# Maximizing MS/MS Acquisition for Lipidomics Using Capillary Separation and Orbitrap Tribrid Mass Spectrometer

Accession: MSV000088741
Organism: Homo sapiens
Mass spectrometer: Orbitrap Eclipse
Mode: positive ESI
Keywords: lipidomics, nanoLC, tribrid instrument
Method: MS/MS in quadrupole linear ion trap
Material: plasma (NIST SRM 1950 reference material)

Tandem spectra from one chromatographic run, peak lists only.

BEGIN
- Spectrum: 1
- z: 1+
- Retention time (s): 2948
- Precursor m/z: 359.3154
54.9510=0.10
56.9620=0.13
71.0730=0.09
73.0280=0.03
83.0740=0.03
85.0620=0.05
88.0750=0.04
91.0950=0.04
95.0140=0.08
96.9811=0.08
98.9810=1.00
100.0000=0.36
111.1141=0.03
121.1460=0.03
123.0820=0.04
129.0351=0.03
149.0581=0.04
163.1421=0.02
177.0981=0.04
191.1491=0.02
201.0311=0.02
225.1201=0.03
226.1380=0.05
269.0720=0.04
270.2191=0.23
271.2130=0.02
285.2750=0.04
340.9960=0.06
END

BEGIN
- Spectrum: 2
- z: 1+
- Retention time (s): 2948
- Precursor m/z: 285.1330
54.9140=0.38
56.9721=0.66
62.9871=0.30
66.9590=0.25
71.0690=0.40
81.0820=0.13
83.0270=0.45
84.9570=0.14
88.0890=0.76
95.1011=0.36
96.9830=0.12
99.0340=1.00
109.1440=0.15
113.1301=0.12
124.8550=0.24
131.1050=0.15
142.0700=0.91
143.0501=0.31
144.1190=0.83
159.0691=0.19
160.8861=0.34
165.1210=0.17
169.1230=0.14
222.9210=0.15
225.0601=0.20
243.0201=0.30
268.9361=0.68
271.0321=0.23
END

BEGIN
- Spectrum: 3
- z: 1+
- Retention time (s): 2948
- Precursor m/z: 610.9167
72.9810=0.10
149.0130=0.04
221.1560=0.14
222.0841=0.09
238.8861=0.10
240.0490=0.16
285.0200=0.14
285.9760=0.14
298.9641=0.15
300.0440=0.20
355.1220=0.65
356.0481=1.00
384.6591=0.10
415.9170=0.05
420.0751=0.06
426.8630=0.17
442.3710=0.04
458.2461=0.08
462.6971=0.04
466.7640=0.05
468.4491=0.04
468.8800=0.08
472.6811=0.04
489.7440=0.03
496.7930=0.03
510.8630=0.22
514.8590=0.09
542.8740=0.13
END

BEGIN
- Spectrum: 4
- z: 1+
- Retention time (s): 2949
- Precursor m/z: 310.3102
56.9190=0.26
59.9760=0.16
68.9990=0.20
70.9660=0.12
73.9531=0.07
80.9760=0.10
83.0260=0.16
95.0421=0.13
97.0671=0.23
100.0631=0.11
101.0620=1.00
107.0170=0.07
115.0500=0.08
117.1011=0.06
121.1020=0.14
123.0970=0.11
124.1280=0.06
125.1220=0.16
135.1300=0.16
142.1771=0.10
149.1521=0.12
152.8960=0.06
205.0291=0.06
215.0440=0.07
265.2350=0.12
268.0950=0.11
275.2250=0.12
293.1341=0.07
END

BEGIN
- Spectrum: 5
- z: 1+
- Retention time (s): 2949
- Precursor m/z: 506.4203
72.9890=0.02
84.0420=0.02
88.0841=1.00
91.0871=0.02
192.1250=0.02
203.2221=0.02
215.9670=0.03
299.2191=0.02
412.0710=0.02
455.0851=0.04
470.3610=0.04
488.6590=0.04
END

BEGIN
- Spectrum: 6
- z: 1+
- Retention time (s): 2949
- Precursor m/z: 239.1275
54.9300=0.08
57.0201=0.44
60.0310=0.11
72.9261=0.65
81.0681=0.11
84.9961=0.12
89.0720=0.46
91.0431=0.69
95.1040=0.24
97.0490=0.14
102.1301=0.88
105.0401=0.41
109.1460=0.21
123.1241=0.10
133.1150=0.20
136.9720=0.09
146.1250=0.11
148.9231=0.16
151.0160=0.12
161.0201=0.08
163.0611=0.13
164.9310=0.09
175.0910=0.10
178.9940=0.08
183.1351=0.10
202.9841=0.09
210.9561=0.09
221.0390=1.00
END

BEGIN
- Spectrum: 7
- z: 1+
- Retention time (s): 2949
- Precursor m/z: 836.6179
86.0260=0.02
104.1280=0.03
183.7810=0.03
184.0831=1.00
185.1331=0.07
186.0221=0.04
264.9910=0.03
328.1660=0.03
346.7511=0.03
517.3890=0.04
536.7010=0.04
537.5050=0.03
539.7240=0.03
550.8461=0.02
563.5630=0.03
564.3691=0.10
565.2540=0.03
577.5320=0.04
616.2050=0.05
647.4460=0.02
652.4221=0.02
654.3090=0.07
654.7110=0.18
777.5880=0.03
778.6631=0.28
779.0230=0.02
800.6710=0.02
819.6130=0.03
END

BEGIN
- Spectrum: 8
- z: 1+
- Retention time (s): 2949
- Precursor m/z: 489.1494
72.9340=0.22
74.0301=0.69
88.0610=0.20
102.0530=0.53
104.9921=0.91
109.1081=0.09
119.0831=0.17
122.9980=1.00
155.1240=0.08
225.0040=0.11
312.9650=0.20
314.1240=0.08
321.0620=0.13
327.6510=0.11
342.9611=0.10
355.7310=0.11
358.9371=0.14
360.2931=0.11
377.1730=0.38
394.1431=0.21
400.8681=0.49
401.2860=0.31
411.2250=0.87
418.7340=0.12
419.0380=0.55
426.8120=0.37
433.2790=0.10
471.3840=0.21
END

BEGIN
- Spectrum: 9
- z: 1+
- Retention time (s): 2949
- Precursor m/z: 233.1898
54.9380=0.18
57.0240=1.00
58.9110=0.36
68.9380=0.12
71.0250=0.13
74.0870=0.13
83.0170=0.28
95.0230=0.26
99.9571=0.16
105.0040=0.43
106.9640=0.40
121.1641=0.31
131.0270=0.23
133.0930=0.16
134.9870=0.41
145.1261=0.34
147.1671=0.35
149.0190=0.32
159.1540=0.12
163.0210=0.27
173.2030=0.20
177.1200=0.42
187.0251=0.25
188.9850=0.11
191.1481=0.33
205.0260=0.22
215.0040=0.65
216.9091=0.15
END

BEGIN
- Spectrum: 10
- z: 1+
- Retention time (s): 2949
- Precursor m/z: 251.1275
56.9211=0.09
59.0451=1.00
85.0501=0.02
95.0741=0.10
96.9960=0.02
98.9980=0.18
116.8921=0.04
120.0700=0.05
133.0811=0.03
149.0190=0.25
152.9250=0.08
163.0621=0.03
191.1201=0.05
195.1131=0.03
209.1160=0.04
215.1850=0.02
233.0390=0.10
END

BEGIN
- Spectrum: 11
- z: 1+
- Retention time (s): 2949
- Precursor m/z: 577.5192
66.9731=0.34
69.0670=0.45
70.9610=0.34
79.0080=0.05
81.0610=0.52
85.0250=0.21
86.0610=0.08
92.9840=0.10
95.0670=1.00
95.9780=0.10
97.1200=0.35
102.1200=0.37
109.1070=0.56
111.1370=0.26
121.0861=0.36
135.1560=0.16
137.0881=0.22
151.0730=0.18
162.8071=0.06
190.9791=0.05
239.0551=0.32
263.0660=0.05
265.0811=0.28
334.6891=0.06
357.2411=0.05
369.2520=0.09
385.4401=0.07
535.9150=0.08
END

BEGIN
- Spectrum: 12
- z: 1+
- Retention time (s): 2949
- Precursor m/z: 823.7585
88.0520=0.13
95.1260=0.10
107.9740=0.07
184.0870=1.00
184.9150=0.23
238.2510=0.09
265.1650=0.08
266.2680=0.10
340.1521=0.09
455.2760=0.11
523.2551=0.12
524.4750=0.44
549.4060=0.15
550.4760=0.56
551.4710=0.15
552.5651=0.14
564.6300=0.08
577.7810=0.08
578.5520=0.18
580.6420=0.08
584.8480=0.09
585.2690=0.10
638.6100=0.13
640.5350=0.23
659.4891=0.10
687.4450=0.08
764.5140=0.16
809.4470=0.11
END

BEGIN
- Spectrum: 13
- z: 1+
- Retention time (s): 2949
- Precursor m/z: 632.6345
95.0991=0.08
102.1100=0.28
252.3170=0.15
264.1540=1.00
282.2881=0.22
354.8830=0.18
355.4160=0.13
369.8011=0.17
382.3790=0.13
382.7860=0.44
396.9741=0.17
398.4351=0.18
408.7820=0.09
424.9070=0.40
439.4991=0.17
439.9240=0.15
441.0031=0.09
453.7800=0.16
466.4970=0.08
466.8550=0.40
481.8260=0.13
482.6670=0.09
495.7870=0.09
508.8440=0.38
524.0110=0.34
551.0261=0.54
582.9110=0.17
614.5090=0.20
END

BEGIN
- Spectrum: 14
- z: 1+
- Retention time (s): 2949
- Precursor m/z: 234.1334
56.9831=0.91
81.0100=0.03
95.1051=0.04
100.9391=0.03
105.0740=0.02
109.0810=0.04
118.1360=0.06
121.0990=0.04
123.0141=0.09
133.0660=0.03
135.1650=0.02
147.1600=0.03
149.1100=0.02
161.0670=0.02
173.0641=0.02
175.1691=0.05
177.1030=0.02
179.0621=1.00
193.1680=0.02
217.0341=0.03
218.0280=0.02
END

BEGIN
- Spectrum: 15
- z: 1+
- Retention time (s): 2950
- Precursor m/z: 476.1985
123.1380=0.23
142.0170=1.00
149.0021=0.34
151.0741=0.22
167.9670=0.26
202.2021=0.20
222.0860=0.53
223.0870=0.20
223.9720=0.29
225.2760=0.26
226.0500=0.33
227.1030=0.39
228.1741=0.19
229.0470=0.23
240.0400=0.28
241.1660=0.39
295.0630=0.27
296.0490=0.25
297.0150=0.48
298.0140=0.26
299.0420=0.33
299.8491=0.25
301.0150=0.20
301.6710=0.22
302.0610=0.36
356.2910=0.22
370.8790=0.22
372.1170=0.49
END

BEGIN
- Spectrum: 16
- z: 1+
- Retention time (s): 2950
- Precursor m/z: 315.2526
54.9741=0.61
56.9830=1.00
57.9311=0.18
66.9451=0.20
71.0290=0.55
72.0180=0.20
81.0220=0.54
90.9941=0.24
92.0900=0.39
102.1231=0.43
114.9660=0.22
120.8400=0.16
122.0780=0.39
138.9500=0.68
140.1250=0.63
149.0330=0.18
149.8910=0.25
174.1931=0.17
176.1730=0.19
186.0441=0.29
203.0060=0.37
204.0040=0.19
215.8170=0.35
216.2030=0.17
225.1691=0.18
227.0700=0.47
260.0530=0.20
297.9940=0.27
END

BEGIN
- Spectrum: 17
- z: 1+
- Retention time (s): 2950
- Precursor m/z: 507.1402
74.8760=0.05
88.1171=0.22
94.9821=0.05
102.0731=0.16
122.0181=0.06
122.9901=0.91
124.0750=0.34
137.9180=0.08
158.0991=0.07
260.2750=0.10
300.2830=0.05
336.2810=0.11
353.8890=0.51
381.2161=0.15
381.8440=1.00
382.3470=0.15
383.1400=0.06
396.0100=0.07
404.1220=0.06
411.8460=0.06
412.3070=0.21
416.6680=0.06
424.0031=0.09
440.3090=0.06
465.9401=0.12
480.1060=0.08
481.5100=0.05
481.8200=0.07
END

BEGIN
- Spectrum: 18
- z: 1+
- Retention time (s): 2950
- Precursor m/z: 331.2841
55.0160=0.07
56.9720=0.32
66.9121=0.09
68.9420=0.08
73.0200=0.08
81.0140=0.24
84.9870=0.10
88.0670=0.07
91.0470=0.14
92.0401=0.07
97.0921=0.06
99.0380=1.00
102.0610=0.06
107.0790=0.06
108.1490=0.08
109.0980=0.11
120.8940=0.08
139.0400=0.06
158.9350=0.06
162.9260=0.08
171.0331=0.12
177.0181=0.08
228.9321=0.18
239.0220=0.05
242.1590=0.06
271.0001=0.10
312.7961=0.05
313.2880=0.19
END

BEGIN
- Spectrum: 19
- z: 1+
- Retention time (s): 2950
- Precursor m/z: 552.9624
222.1000=0.03
223.0080=0.04
227.0831=0.02
240.1391=0.03
241.1420=0.03
356.7750=0.32
383.8300=0.03
384.7260=1.00
398.8820=0.02
425.7940=0.03
426.8401=0.67
469.0090=0.39
510.9611=0.15
END

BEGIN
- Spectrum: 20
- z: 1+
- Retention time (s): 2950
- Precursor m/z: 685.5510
85.0660=0.03
121.0751=0.03
135.1061=0.06
166.9640=0.04
221.1400=0.03
225.1931=0.10
239.2810=0.03
240.0791=0.08
285.3540=0.04
286.1820=0.06
340.8670=0.06
341.2281=0.03
355.0320=0.03
355.9731=0.18
359.1690=0.25
360.1940=0.11
384.6610=0.06
415.3200=0.04
420.1430=0.06
430.1610=0.11
467.4691=0.04
476.0330=0.03
534.2060=0.04
535.6460=0.04
552.5781=0.03
570.5231=1.00
570.9840=0.06
667.7731=0.05
END

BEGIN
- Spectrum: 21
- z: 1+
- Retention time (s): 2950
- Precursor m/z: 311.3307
57.0140=0.06
69.0141=0.04
71.0930=0.03
73.0130=0.18
85.0970=0.04
91.0900=0.16
97.0640=0.03
221.0690=0.75
225.0421=0.37
227.0600=0.06
239.0010=1.00
END

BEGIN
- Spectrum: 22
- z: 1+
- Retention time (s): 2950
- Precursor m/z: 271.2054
54.9630=0.25
56.9141=0.36
69.0490=0.28
71.0620=0.20
83.0610=0.14
88.0891=0.42
95.1340=0.31
97.1020=0.11
99.0540=0.13
102.0761=0.09
109.1001=0.27
110.9991=0.15
119.1070=0.16
120.9860=0.12
130.0030=0.25
131.1140=0.10
132.9830=0.12
135.1420=0.15
142.0770=1.00
147.0460=0.11
159.0840=0.09
165.0191=0.11
183.2210=0.10
211.2370=0.14
215.0110=0.13
228.8490=0.23
229.1750=0.21
253.0650=0.15
END

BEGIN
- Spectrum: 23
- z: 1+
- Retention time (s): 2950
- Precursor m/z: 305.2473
70.9510=0.04
72.8990=0.03
81.1091=0.03
88.0450=0.06
99.0471=0.08
109.1440=0.02
111.1190=1.00
113.1020=0.16
123.0890=0.03
143.0261=0.03
198.9491=0.05
215.0910=0.07
286.0740=0.02
END

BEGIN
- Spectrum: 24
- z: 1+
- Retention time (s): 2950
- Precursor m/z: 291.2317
56.9190=0.39
58.8880=0.22
70.9460=0.09
89.0291=0.12
93.0700=0.10
94.9800=0.19
99.0100=0.12
105.0920=0.29
110.9500=0.12
115.0670=0.12
121.0380=1.00
123.0571=0.20
133.1030=0.17
147.0781=0.07
150.9660=0.11
160.9190=0.06
163.0310=0.07
165.0530=0.07
184.1720=0.08
187.0661=0.10
188.8490=0.08
189.1670=0.10
197.0640=0.46
198.9911=0.07
203.1611=0.08
212.9631=0.14
255.1001=0.14
273.0490=0.32
END

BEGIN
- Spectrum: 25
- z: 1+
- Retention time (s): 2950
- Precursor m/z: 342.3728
55.0200=0.16
56.8930=1.00
69.0120=0.18
70.9970=0.34
73.0640=0.35
74.0281=0.14
81.0180=0.08
83.0160=0.22
85.0791=0.45
88.0360=0.19
91.0701=0.25
97.0630=0.10
99.0560=0.65
102.1170=0.19
110.0310=0.08
111.0400=0.16
143.9270=0.12
163.1580=0.08
175.1110=0.11
176.0070=0.08
180.0670=0.10
181.9900=0.08
240.2890=0.12
269.1091=0.08
282.0810=0.19
307.1611=0.22
324.2391=0.11
340.1341=0.07
END

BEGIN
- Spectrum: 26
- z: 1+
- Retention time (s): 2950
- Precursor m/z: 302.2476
55.0230=0.07
56.9710=0.06
80.9800=0.02
84.9890=0.04
88.1090=0.03
99.0090=1.00
102.0920=0.03
104.9950=0.03
109.0490=0.04
123.1201=0.04
133.1011=0.02
140.9950=0.05
163.1250=0.04
201.9570=0.05
213.0830=0.10
END

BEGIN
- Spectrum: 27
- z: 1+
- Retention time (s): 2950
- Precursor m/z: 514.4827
88.1141=1.00
102.0571=0.04
121.0141=0.02
385.9140=0.05
399.4440=0.03
399.9151=0.05
403.2641=0.03
END

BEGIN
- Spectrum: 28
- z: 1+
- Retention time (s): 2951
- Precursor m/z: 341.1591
54.9630=0.15
56.9281=0.09
68.9700=0.03
71.0570=0.07
72.9921=0.68
81.0871=0.05
83.0991=0.03
84.9890=0.04
91.1210=0.60
95.1170=0.04
99.0400=1.00
109.0810=0.02
121.0771=0.02
123.1120=0.04
250.1440=0.02
270.9930=0.02
285.2121=0.03
298.9850=0.03
323.2740=0.04
324.9190=0.35
END

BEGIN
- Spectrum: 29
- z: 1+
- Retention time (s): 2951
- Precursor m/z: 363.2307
56.9610=0.30
88.9930=0.03
133.0600=0.02
148.9430=1.00
179.1210=0.02
194.9440=0.02
251.0550=0.12
END

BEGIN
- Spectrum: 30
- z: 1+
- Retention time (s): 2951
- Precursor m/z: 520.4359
74.0170=0.04
86.0320=0.03
88.0201=0.14
102.1231=1.00
104.0630=0.28
133.0680=0.04
149.0940=0.04
160.0620=0.02
183.9490=0.34
221.0290=0.03
223.2450=0.03
264.2521=0.07
264.7310=0.03
266.0500=0.03
299.2350=0.02
300.1820=0.03
344.8071=0.03
415.9490=0.04
435.4120=0.02
443.4841=0.02
502.4020=0.08
END
